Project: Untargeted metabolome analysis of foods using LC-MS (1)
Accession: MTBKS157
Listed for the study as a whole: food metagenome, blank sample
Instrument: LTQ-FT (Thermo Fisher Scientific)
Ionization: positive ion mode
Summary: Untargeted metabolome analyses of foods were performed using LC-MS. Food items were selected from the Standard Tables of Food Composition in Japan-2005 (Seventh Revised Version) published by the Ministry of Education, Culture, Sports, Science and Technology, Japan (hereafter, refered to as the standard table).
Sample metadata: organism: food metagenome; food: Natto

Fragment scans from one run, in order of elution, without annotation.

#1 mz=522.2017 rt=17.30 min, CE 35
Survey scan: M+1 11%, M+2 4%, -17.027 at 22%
ProductMz	rel. int.
504.9539	65
504.2051	10
486.7786	100
373.3170	10
342.7700	11
324.9313	19

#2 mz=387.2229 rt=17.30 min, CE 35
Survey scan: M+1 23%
ProductMz	rel. int.
369.2384	12
272.0567	13
254.1026	8
215.1797	4
203.1136	100
187.0557	4

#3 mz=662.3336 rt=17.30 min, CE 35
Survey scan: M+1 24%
ProductMz	rel. int.
645.2374	69
644.3237	98
627.3498	32
626.6626	31
604.3360	12
557.4837	21
549.4410	20
539.4274	11
512.3060	16
476.2336	14
444.3141	9
443.3105	20
436.2290	100
425.2528	10
419.1905	18
418.2803	70
410.4832	12
401.2370	24
400.1702	15
341.7531	11
330.9481	8
330.2864	16

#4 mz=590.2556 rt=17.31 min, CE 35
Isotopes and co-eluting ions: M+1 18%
ProductMz	rel. int.
581.2027	17
573.3113	88
572.3775	47
571.5560	37
556.2772	21
555.2792	13
554.3505	6
541.1385	6
500.2222	8
444.2952	100
443.3590	13
427.3969	10
410.2797	6
386.3618	7
315.1659	60
298.2429	20
276.0975	55
258.1192	44
241.1270	11
239.8728	10
222.9662	7
212.8403	7

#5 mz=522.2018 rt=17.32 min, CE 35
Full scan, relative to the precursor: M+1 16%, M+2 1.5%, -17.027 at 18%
ProductMz	rel. int.
505.0728	60
504.4244	29
503.3701	10
486.8840	100
486.2650	24
450.7413	4
373.2104	10
342.8430	16
324.9810	43
162.8953	4

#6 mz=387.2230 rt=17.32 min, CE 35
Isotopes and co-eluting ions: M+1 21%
ProductMz	rel. int.
377.8835	5
369.1752	13
272.0444	7
254.1266	12
203.1187	100
187.1508	6

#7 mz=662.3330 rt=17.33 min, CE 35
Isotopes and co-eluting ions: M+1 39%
ProductMz	rel. int.
645.4113	36
644.2975	100
627.3458	23
626.6358	6
608.2937	7
600.2682	13
557.2891	17
549.3707	9
539.9381	7
539.1299	7
516.2996	10
476.3943	11
443.1496	22
436.2717	96
425.1255	9
419.2942	15
418.2000	23
401.2830	7
400.1075	16
331.0190	22
330.1735	9
312.1057	7

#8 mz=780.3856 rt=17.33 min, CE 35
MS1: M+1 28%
ProductMz	rel. int.
762.5210	37
744.3110	10
675.3371	9
554.2215	11
536.2642	7
437.4023	100
419.2662	7
332.1196	8
225.1302	4

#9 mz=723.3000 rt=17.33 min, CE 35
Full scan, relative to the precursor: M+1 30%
ProductMz	rel. int.
705.6786	78
704.8079	100
688.6442	13
687.7524	40
686.9659	31
668.1915	13
643.6617	18
641.5349	17
631.8697	20
624.4937	23
605.7098	20
603.8088	14
585.3520	18
576.6265	14
574.2145	16
566.7389	18
552.5035	13
533.5961	13
508.0463	12
429.2506	22
351.1241	13
219.1579	86

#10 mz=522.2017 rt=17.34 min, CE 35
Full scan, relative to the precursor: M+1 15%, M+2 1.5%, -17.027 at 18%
ProductMz	rel. int.
512.9112	7
504.7633	100
503.2564	9
487.0047	85
486.2859	20
373.2097	11
354.9933	5
342.8614	15
324.7450	28

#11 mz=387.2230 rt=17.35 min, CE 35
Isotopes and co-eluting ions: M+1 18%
ProductMz	rel. int.
369.2759	19
343.2964	3
271.9850	13
254.0846	11
203.0304	100
187.1139	9

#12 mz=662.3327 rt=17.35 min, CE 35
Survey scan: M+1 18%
ProductMz	rel. int.
645.4358	49
644.3305	100
627.4068	23
626.3238	9
608.9355	7
557.3282	20
549.4222	16
542.9089	8
540.3018	15
539.2386	12
522.1451	14
512.4072	7
476.2719	14
444.3574	7
443.1249	40
436.2352	64
425.1257	13
419.1156	9
418.1684	30
401.0613	10
400.2532	8
330.1074	7

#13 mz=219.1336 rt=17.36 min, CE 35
ProductMz	rel. int.
201.1109	100
173.0730	32
131.9897	12
119.9652	5
72.0112	5

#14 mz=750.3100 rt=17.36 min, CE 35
ProductMz	rel. int.
732.4625	90
731.3210	21
714.5952	18
631.3484	15
619.6609	20
601.2100	19
578.9684	26
563.3023	17
544.3860	30
537.4383	15
516.4421	14
502.2331	28
498.4752	85
497.7739	20
482.1462	35
474.3751	29
461.4425	15
440.2789	38
398.1517	19
246.2860	100
243.9838	14
229.2829	22

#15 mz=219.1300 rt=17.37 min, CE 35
ProductMz	rel. int.
201.0867	100
173.0341	32
131.9565	12
120.0352	4
71.9639	6

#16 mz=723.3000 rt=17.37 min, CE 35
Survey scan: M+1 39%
ProductMz	rel. int.
714.9853	12
705.5106	100
704.3655	40
695.3854	9
679.7515	9
655.4811	20
645.5230	15
642.2998	9
641.5104	8
623.9935	11
607.4984	19
606.4515	14
603.7654	24
594.5460	12
586.3044	8
577.2960	7
541.2566	10
477.7416	9
431.9208	11
410.1890	8
375.3424	8
219.0424	57

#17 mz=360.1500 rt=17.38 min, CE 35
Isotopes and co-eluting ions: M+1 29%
ProductMz	rel. int.
350.6936	16
343.0575	41
342.2237	39
341.1464	10
324.8606	70
289.0034	4
229.0445	6
213.1198	100
212.0847	5
185.0071	12
180.8719	3
176.1223	4
163.0940	4
148.0231	11

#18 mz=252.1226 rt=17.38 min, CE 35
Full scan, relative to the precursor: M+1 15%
ProductMz	rel. int.
206.1029	100
164.9781	8

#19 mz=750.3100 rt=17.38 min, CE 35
ProductMz	rel. int.
741.1760	18
733.3431	30
732.4911	100
731.7479	25
714.3780	32
700.9899	21
696.4927	21
687.7610	17
674.3794	17
660.5324	35
636.3306	17
631.4019	21
623.3730	23
621.6162	33
619.3193	18
538.6522	24
498.0839	45
482.3824	26
477.5071	17
456.3994	28
429.2610	27
272.2269	42

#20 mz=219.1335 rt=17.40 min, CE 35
ProductMz	rel. int.
201.0318	100
173.1072	26
132.0538	9
119.9801	6
71.9201	6

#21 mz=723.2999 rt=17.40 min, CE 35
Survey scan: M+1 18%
ProductMz	rel. int.
715.0722	23
713.7670	23
706.6068	11
705.9968	22
705.3325	99
704.4331	45
687.3156	15
682.5683	9
679.5604	24
664.5082	64
604.4117	53
603.2705	30
567.1451	14
561.4924	16
518.0857	17
508.3459	38
496.3875	11
449.3521	10
404.3162	11
391.0392	10
375.3671	9
219.1470	100

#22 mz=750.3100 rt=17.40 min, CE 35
ProductMz	rel. int.
732.2487	100
718.4525	17
714.3668	31
705.9944	16
698.5485	19
631.6097	18
617.6678	20
612.4378	25
599.4924	15
566.9376	52
534.3288	21
518.1088	12
497.8676	24
489.2629	12
447.3243	20
390.7788	16
378.2926	19
377.3904	22
372.7736	25
341.2372	12
303.9923	18
246.1325	12

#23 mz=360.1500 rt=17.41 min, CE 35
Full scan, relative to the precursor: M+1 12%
ProductMz	rel. int.
351.8669	4
350.9366	12
343.1482	40
342.2558	29
341.0992	19
325.8916	7
324.7479	92
229.0375	6
227.9756	4
213.0181	100
185.1476	18
180.7950	4
163.0767	5

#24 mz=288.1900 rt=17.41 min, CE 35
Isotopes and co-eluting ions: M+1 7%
ProductMz	rel. int.
279.8102	4
278.9217	11
212.9917	100

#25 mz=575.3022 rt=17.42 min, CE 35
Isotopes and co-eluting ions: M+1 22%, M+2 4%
ProductMz	rel. int.
558.3365	21
557.3378	100
556.6851	9
540.2193	5
443.1899	92
425.3382	8
415.3337	4
349.1502	47
342.2353	5
331.1495	27
330.0687	5
313.1046	5
234.2375	3
227.1151	4
217.0627	6

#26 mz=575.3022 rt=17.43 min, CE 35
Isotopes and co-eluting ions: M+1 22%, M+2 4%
ProductMz	rel. int.
559.2867	7
558.2764	51
557.3442	99
540.3969	9
539.3373	4
462.2826	4
444.3116	22
443.2329	100
426.2339	6
425.2077	11
415.3384	4
350.2268	5
349.1450	49
342.2158	15
332.1970	6
331.2156	22
330.3412	5
314.1885	4
313.0629	7
234.1632	8
226.9015	4
217.1283	8

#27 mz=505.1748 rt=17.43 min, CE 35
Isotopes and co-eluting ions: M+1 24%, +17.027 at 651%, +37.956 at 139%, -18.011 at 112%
ProductMz	rel. int.
495.4968	24
488.2351	30
487.2967	93
486.4185	100
478.0866	10
424.2121	10
385.2611	13
376.3083	11
358.3083	20
357.0937	22
347.7848	10
343.0016	15
331.1636	16
325.0624	31
320.3546	15
305.3317	15
263.1066	15
261.2340	9
245.0434	14
244.0785	12
226.1276	11
209.1248	14

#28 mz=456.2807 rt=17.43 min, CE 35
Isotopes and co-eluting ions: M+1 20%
ProductMz	rel. int.
439.1993	3
245.2163	25
244.1133	100

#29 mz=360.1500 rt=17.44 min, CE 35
ProductMz	rel. int.
350.7076	15
343.1779	30
342.3749	37
326.0058	3
324.9255	58
306.8380	3
300.8569	3
247.2148	3
229.2236	8
228.2573	7
227.1989	3
223.1507	4
213.1042	100
185.1645	14
162.9778	6
148.0474	4

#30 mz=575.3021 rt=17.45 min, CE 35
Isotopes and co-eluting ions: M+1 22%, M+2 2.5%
ProductMz	rel. int.
558.2469	22
557.2601	100
540.3391	4
539.2344	6
462.2847	5
443.2638	99
425.1938	13
415.2641	4
349.1381	41
342.1850	10
331.1613	28
330.1274	6
313.2393	6
234.0985	5
227.1636	4
217.1516	8

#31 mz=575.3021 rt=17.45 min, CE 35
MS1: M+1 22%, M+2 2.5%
ProductMz	rel. int.
559.2604	8
558.2993	56
557.3216	100
540.2199	7
539.2004	4
462.2419	3
444.2565	20
443.2250	91
426.2930	3
425.3365	10
415.3324	5
350.1841	5
349.1891	43
342.1356	8
332.2399	6
331.1887	28
330.1024	5
313.0973	6
234.1535	4
226.9730	4
217.0887	10

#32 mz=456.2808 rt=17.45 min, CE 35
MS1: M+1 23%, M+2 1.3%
ProductMz	rel. int.
245.1144	22
244.1363	100

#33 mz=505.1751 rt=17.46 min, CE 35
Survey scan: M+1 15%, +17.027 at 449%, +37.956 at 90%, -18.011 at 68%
ProductMz	rel. int.
488.2162	22
487.3380	47
486.3530	100
470.4415	26
469.3296	11
461.1325	9
429.4801	8
421.3870	8
416.1714	14
391.3733	12
382.3333	9
373.7159	8
358.1809	23
357.3254	8
342.6865	12
324.8638	26
320.2110	10
302.1914	7
277.2444	8
276.1992	9
226.2415	11
209.0774	7

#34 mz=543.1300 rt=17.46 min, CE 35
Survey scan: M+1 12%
ProductMz	rel. int.
533.7288	24
526.3182	64
525.2975	89
524.2899	30
513.2420	15
508.3995	27
498.5372	34
454.2657	42
445.3052	19
444.3213	86
437.1760	21
430.2646	95
409.1219	38
396.0859	42
358.3268	100
357.6667	16
341.1816	15
340.1591	25
331.2637	18
315.1559	21
283.1779	18
211.0729	15

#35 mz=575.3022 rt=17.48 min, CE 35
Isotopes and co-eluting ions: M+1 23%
ProductMz	rel. int.
558.3357	20
557.3483	100
540.2115	3
539.4452	4
443.2524	88
425.3132	9
349.1850	32
342.1132	12
331.1431	21
330.1472	3
313.2805	5
312.0178	3
234.0960	7
217.1162	6

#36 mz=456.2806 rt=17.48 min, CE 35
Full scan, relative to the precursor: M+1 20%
ProductMz	rel. int.
244.1818	100

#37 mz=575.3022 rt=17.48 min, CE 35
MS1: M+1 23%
ProductMz	rel. int.
559.3879	5
558.2814	49
557.3011	100
540.2927	4
444.2494	20
443.2269	97
426.1634	3
425.2226	10
415.2734	3
350.2189	6
349.1440	44
342.2158	9
332.1513	6
331.1115	24
329.9953	5
313.0950	6
234.1259	7
227.1136	4
216.9394	8

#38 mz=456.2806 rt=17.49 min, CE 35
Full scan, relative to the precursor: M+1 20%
ProductMz	rel. int.
439.2469	4
245.2027	23
244.1022	100

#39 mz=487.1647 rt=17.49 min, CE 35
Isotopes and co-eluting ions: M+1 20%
ProductMz	rel. int.
478.7248	41
477.7508	27
470.2716	90
469.3720	100
468.4667	69
455.3474	19
442.4294	15
372.2318	51
371.1449	54
358.2984	16
354.9031	16
341.2332	37
340.4106	25
339.2794	18
324.8981	27
317.2828	34
274.2585	18
259.2617	15
251.1206	16
244.2200	56
227.1516	19
226.0801	24

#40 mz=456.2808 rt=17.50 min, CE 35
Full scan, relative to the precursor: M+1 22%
ProductMz	rel. int.
244.1252	100

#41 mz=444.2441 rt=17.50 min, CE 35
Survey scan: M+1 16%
ProductMz	rel. int.
434.4864	4
427.1891	63
426.2447	100
288.2336	7
244.1963	3
242.1041	39
224.1425	3
214.1461	9
203.1215	62

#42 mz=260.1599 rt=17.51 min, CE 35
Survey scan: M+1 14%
ProductMz	rel. int.
243.0907	82
242.1637	100

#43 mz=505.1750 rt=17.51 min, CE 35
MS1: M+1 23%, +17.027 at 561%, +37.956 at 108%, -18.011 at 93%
ProductMz	rel. int.
496.9966	8
495.6510	8
488.3143	6
487.3004	100
486.1838	41
470.2723	6
469.2888	12
416.4121	12
376.1809	5
358.1142	22
339.3216	9
333.9235	7
328.9657	8
324.8795	18
320.1458	13
263.3099	9
245.1111	6
244.1669	12
243.1677	11
225.9959	9
209.1314	6
199.1191	6

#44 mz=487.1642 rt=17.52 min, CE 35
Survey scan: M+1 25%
ProductMz	rel. int.
477.8423	19
475.9185	21
470.3670	33
469.4119	89
468.4505	21
452.2041	12
428.3044	11
413.8757	16
397.1931	15
374.3116	28
372.1756	47
371.2046	36
359.2522	18
355.2214	20
341.4187	12
340.6556	27
337.2080	10
325.0070	100
317.2311	14
244.1113	13
226.2787	12
162.9727	25

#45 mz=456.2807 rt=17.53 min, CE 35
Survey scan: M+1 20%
ProductMz	rel. int.
244.1202	100

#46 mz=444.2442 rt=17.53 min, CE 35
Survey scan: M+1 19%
ProductMz	rel. int.
427.3010	58
426.2552	100
409.3100	5
288.2739	5
246.2653	4
242.0036	40
225.1216	4
224.1242	3
214.1693	7
203.1483	62

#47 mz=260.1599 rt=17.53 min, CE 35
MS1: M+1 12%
ProductMz	rel. int.
243.1929	82
242.1597	100

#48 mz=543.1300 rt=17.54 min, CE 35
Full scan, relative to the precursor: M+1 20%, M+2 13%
ProductMz	rel. int.
533.8806	19
526.4647	16
525.1191	25
514.5233	13
508.2910	14
498.3022	17
490.4144	8
454.2528	8
430.3674	26
422.3716	12
413.4245	12
409.5026	11
396.2319	21
358.2589	100
342.2826	8
341.2140	7
340.2537	15
322.2012	7
313.2535	8
312.1515	8
300.2474	13
226.0228	7

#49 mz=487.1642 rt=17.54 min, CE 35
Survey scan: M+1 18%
ProductMz	rel. int.
477.6745	14
475.7242	7
470.4317	38
469.3489	100
468.3207	31
451.8357	11
443.4364	11
425.3906	16
380.8744	19
372.1788	23
371.1841	73
354.2365	10
324.9048	100
322.2896	9
317.3432	21
316.2863	11
296.1177	8
271.1651	11
260.3070	8
244.2309	27
227.1147	12
162.8895	23

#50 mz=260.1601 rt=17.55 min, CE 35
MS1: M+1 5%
ProductMz	rel. int.
250.9986	4
243.0809	85
242.1047	100

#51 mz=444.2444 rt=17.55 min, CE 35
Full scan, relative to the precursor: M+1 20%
ProductMz	rel. int.
435.0321	7
427.2741	67
426.2471	100
409.2755	4
288.1696	5
246.2111	4
242.1271	40
224.9756	4
224.1084	6
214.2061	4
203.0547	71

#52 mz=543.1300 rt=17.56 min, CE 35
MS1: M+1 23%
ProductMz	rel. int.
526.4058	65
525.4139	79
524.5847	31
507.2476	26
498.3786	21
454.3914	78
444.4694	100
437.2246	27
430.1613	84
428.7987	19
425.1876	16
411.2684	31
409.1453	40
396.1458	23
373.2145	35
358.2036	80
343.3752	20
340.1212	49
331.2653	19
315.1309	33
260.0190	17
255.2183	17

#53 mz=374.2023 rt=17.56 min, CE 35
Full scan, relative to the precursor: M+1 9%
ProductMz	rel. int.
365.9248	3
364.8078	7
357.1571	100
356.2319	99
340.1928	12
339.1679	14
242.9962	50
226.0917	12
225.0614	4

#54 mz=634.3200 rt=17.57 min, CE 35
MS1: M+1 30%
ProductMz	rel. int.
625.5869	5
617.3616	42
616.3128	42
599.4002	4
598.2232	7
589.5035	4
561.0659	10
535.8470	6
532.2701	14
501.2780	4
488.3741	15
466.4183	10
391.3374	21
358.2198	76
341.2488	14
340.1492	14
331.1310	3
324.0489	6
323.3105	3
264.1647	7
244.1659	100
226.9850	5

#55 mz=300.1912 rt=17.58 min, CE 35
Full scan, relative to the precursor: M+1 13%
ProductMz	rel. int.
211.1070	63
187.0645	100
183.1109	10

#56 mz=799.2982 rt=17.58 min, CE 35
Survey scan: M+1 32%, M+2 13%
ProductMz	rel. int.
782.5030	6
781.4438	7
701.1290	7
698.1812	7
693.3954	5
689.5372	21
637.7222	4
615.7071	13
567.5588	4
542.4476	6
510.7839	5
508.3262	6
505.3047	4
486.8593	17
485.3776	3
484.2142	5
471.0635	7
438.3603	4
427.3899	5
331.1931	10
324.1827	13
295.0961	100

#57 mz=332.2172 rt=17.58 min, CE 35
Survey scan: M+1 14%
ProductMz	rel. int.
324.0502	4
316.0959	45
315.1677	100
298.2444	5
244.1438	18
243.2302	4
214.0475	61
213.0051	25
202.0370	54
186.0873	4
185.0337	4
174.1512	5
147.0596	3

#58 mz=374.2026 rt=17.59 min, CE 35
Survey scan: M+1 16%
ProductMz	rel. int.
364.8137	4
357.1577	100
356.2404	83
340.1628	8
339.1651	7
243.0704	45
225.9514	9

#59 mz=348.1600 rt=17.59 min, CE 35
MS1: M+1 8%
ProductMz	rel. int.
338.8918	14
331.1772	4
330.1461	63
329.3846	21
312.3495	3
304.2321	19
302.0012	5
247.1764	63
219.1514	5
217.1934	5
216.0806	7
201.0755	6
199.0680	100
181.0847	4
171.0876	26
154.9163	4
149.9397	23
147.1127	3
133.0382	8
129.1000	7

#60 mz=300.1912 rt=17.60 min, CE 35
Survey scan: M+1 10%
ProductMz	rel. int.
282.1420	3
211.0579	74
187.1665	100
183.0892	13
